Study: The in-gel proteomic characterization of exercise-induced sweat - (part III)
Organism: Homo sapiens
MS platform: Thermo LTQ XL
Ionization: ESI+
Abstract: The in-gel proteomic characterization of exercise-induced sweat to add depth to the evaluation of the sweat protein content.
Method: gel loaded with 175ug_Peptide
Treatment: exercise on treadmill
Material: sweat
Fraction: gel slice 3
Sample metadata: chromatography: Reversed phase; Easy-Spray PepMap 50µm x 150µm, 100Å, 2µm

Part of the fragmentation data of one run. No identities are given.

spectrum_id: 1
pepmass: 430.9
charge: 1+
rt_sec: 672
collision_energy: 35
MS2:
159.0 (999)
336.8 (377)
412.9 (293)
412.2 (190)
342.1 (163)
294.8 (140)
343.0 (122)
317.0 (118)
336.1 (79)
341.2 (61)
413.9 (45)
403.3 (38)

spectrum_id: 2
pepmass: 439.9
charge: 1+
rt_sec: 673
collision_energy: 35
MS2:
422.0 (999)
421.1 (196)
439.8 (134)
344.9 (77)
396.1 (33)

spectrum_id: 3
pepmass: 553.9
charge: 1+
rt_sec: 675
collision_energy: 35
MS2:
535.8 (999)
534.8 (395)
440.1 (186)
553.7 (171)
158.9 (124)
417.5 (111)
439.2 (110)
473.6 (106)
460.1 (95)
507.8 (84)
512.7 (80)
509.3 (79)
418.3 (78)
521.1 (67)
510.7 (66)
443.1 (60)
536.8 (59)
406.9 (56)
491.0 (53)
231.2 (53)
447.1 (52)
364.9 (52)
537.4 (51)
384.2 (49)
459.0 (48)
494.9 (47)
451.3 (47)
415.9 (46)
480.6 (46)
420.9 (45)
411.1 (45)
453.1 (44)
511.9 (43)
491.9 (43)
488.9 (39)
505.5 (36)

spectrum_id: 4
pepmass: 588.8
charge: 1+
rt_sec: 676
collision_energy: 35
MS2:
570.6 (999)
495.0 (315)
588.7 (296)
474.9 (274)
453.1 (233)
571.7 (191)
544.3 (183)
474.1 (165)
469.2 (149)
493.9 (143)
559.4 (133)
523.9 (99)
543.1 (90)
528.2 (75)
206.1 (61)
451.7 (58)
353.8 (55)
499.9 (53)
569.1 (48)
339.2 (44)
533.1 (42)
512.9 (41)
508.9 (39)
558.3 (38)
492.8 (37)
372.9 (32)
561.1 (32)
506.4 (31)
375.4 (31)

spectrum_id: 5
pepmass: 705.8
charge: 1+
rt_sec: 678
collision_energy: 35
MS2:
592.7 (999)
688.9 (988)
612.8 (914)
688.2 (763)
571.0 (453)
605.1 (253)
530.7 (211)
569.9 (203)
485.2 (179)
662.1 (177)
626.9 (155)
621.0 (112)
689.8 (111)
566.6 (103)
670.3 (102)
661.4 (102)
692.7 (98)
645.1 (97)
677.1 (94)
669.0 (93)
632.4 (88)
665.9 (86)
525.2 (83)
567.9 (82)
504.6 (81)
649.2 (77)
696.4 (75)
476.7 (72)
465.4 (71)
557.2 (71)
477.8 (70)
523.8 (69)
412.8 (65)
537.8 (65)
621.8 (65)
552.7 (58)

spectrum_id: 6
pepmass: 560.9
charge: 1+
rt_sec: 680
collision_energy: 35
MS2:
543.0 (999)
466.8 (735)
542.3 (725)
446.2 (422)
424.9 (413)
543.7 (407)
447.0 (225)
423.8 (209)
533.3 (192)
516.8 (186)
518.1 (146)
541.0 (126)
465.8 (126)
343.6 (124)
560.8 (117)
463.3 (114)
438.9 (114)
475.2 (94)
531.2 (91)
515.0 (86)
459.6 (84)
449.3 (79)
479.5 (78)
464.1 (75)
500.2 (67)
497.1 (66)
428.8 (65)
522.5 (65)
410.2 (64)
158.9 (63)
544.7 (56)
498.2 (52)
193.2 (51)
364.4 (50)
377.2 (48)
441.6 (48)

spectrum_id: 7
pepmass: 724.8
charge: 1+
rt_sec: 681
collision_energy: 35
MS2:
706.9 (999)
706.0 (328)
688.9 (277)
610.8 (264)
589.0 (231)
630.7 (205)
661.9 (193)
588.0 (144)
679.5 (144)
610.0 (132)
388.1 (130)
684.0 (128)
648.5 (114)
707.7 (105)
609.3 (95)
697.4 (90)
664.4 (84)
724.7 (82)
453.0 (76)
374.1 (72)
704.8 (72)
361.9 (68)
616.3 (67)
629.8 (60)
681.8 (51)
592.9 (46)
583.2 (44)
660.9 (42)
431.0 (41)
692.2 (40)
591.3 (40)
680.7 (40)
546.5 (40)
592.3 (36)
682.7 (35)
696.1 (34)

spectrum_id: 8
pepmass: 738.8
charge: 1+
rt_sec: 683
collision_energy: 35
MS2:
720.4 (999)
721.1 (927)
624.8 (800)
602.8 (616)
623.8 (525)
706.2 (378)
645.0 (357)
719.4 (350)
692.9 (300)
694.8 (289)
721.7 (223)
601.8 (219)
675.5 (213)
709.1 (183)
643.9 (170)
703.5 (147)
641.2 (145)
693.9 (144)
577.8 (140)
717.1 (130)
574.3 (126)
652.5 (123)
653.8 (115)
557.7 (115)
687.3 (113)
639.2 (97)
661.4 (95)
663.7 (94)
502.1 (93)
628.9 (92)
499.8 (90)
681.2 (89)
650.7 (89)
555.3 (88)
701.7 (86)
730.0 (85)

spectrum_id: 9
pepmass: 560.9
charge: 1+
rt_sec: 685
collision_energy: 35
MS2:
542.8 (999)
466.8 (755)
425.0 (518)
446.7 (460)
542.0 (431)
516.9 (357)
423.9 (250)
465.9 (228)
543.5 (148)
516.2 (142)
515.0 (136)
464.5 (132)
467.6 (130)
475.8 (124)
159.1 (115)
532.0 (109)
264.7 (108)
479.0 (106)
317.8 (97)
445.2 (89)
561.1 (82)
499.5 (78)
496.1 (77)
509.0 (68)
482.3 (64)
501.2 (61)
438.2 (59)
532.7 (59)
296.8 (59)
544.3 (58)
246.4 (57)
461.2 (52)
447.4 (52)
428.8 (52)
522.6 (51)
441.3 (50)

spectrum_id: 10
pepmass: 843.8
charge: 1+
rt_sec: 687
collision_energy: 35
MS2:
825.6 (999)
824.8 (830)
729.8 (682)
707.0 (607)
729.0 (518)
560.9 (416)
749.7 (403)
816.1 (345)
735.1 (250)
746.7 (235)
708.0 (215)
780.4 (179)
758.7 (176)
799.2 (173)
798.2 (156)
580.2 (143)
461.5 (127)
725.8 (127)
769.5 (121)
747.7 (119)
712.1 (115)
521.9 (106)
776.2 (106)
570.7 (100)
748.6 (99)
704.2 (98)
551.3 (94)
826.9 (92)
603.8 (90)
795.2 (90)
843.9 (89)
754.4 (86)
562.0 (83)
823.6 (79)
767.6 (75)
508.8 (73)

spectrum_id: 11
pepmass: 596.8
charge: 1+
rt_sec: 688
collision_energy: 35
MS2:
578.8 (999)
482.8 (274)
579.7 (195)
503.0 (180)
550.5 (176)
577.9 (168)
502.0 (134)
552.7 (131)
596.7 (120)
461.0 (111)
520.6 (74)
569.1 (73)
560.7 (58)
488.4 (56)
549.5 (50)
544.8 (47)
574.5 (46)
449.7 (42)
580.7 (41)
468.4 (41)
533.1 (39)
518.0 (39)
417.1 (37)
516.0 (37)
536.0 (36)
554.6 (34)
537.9 (34)
195.1 (33)
553.5 (33)
386.2 (32)
500.3 (31)
352.1 (30)

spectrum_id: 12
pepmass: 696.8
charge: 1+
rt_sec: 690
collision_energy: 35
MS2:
560.8 (999)
678.8 (205)
582.5 (95)
583.1 (87)
677.9 (68)
602.8 (54)
679.7 (42)
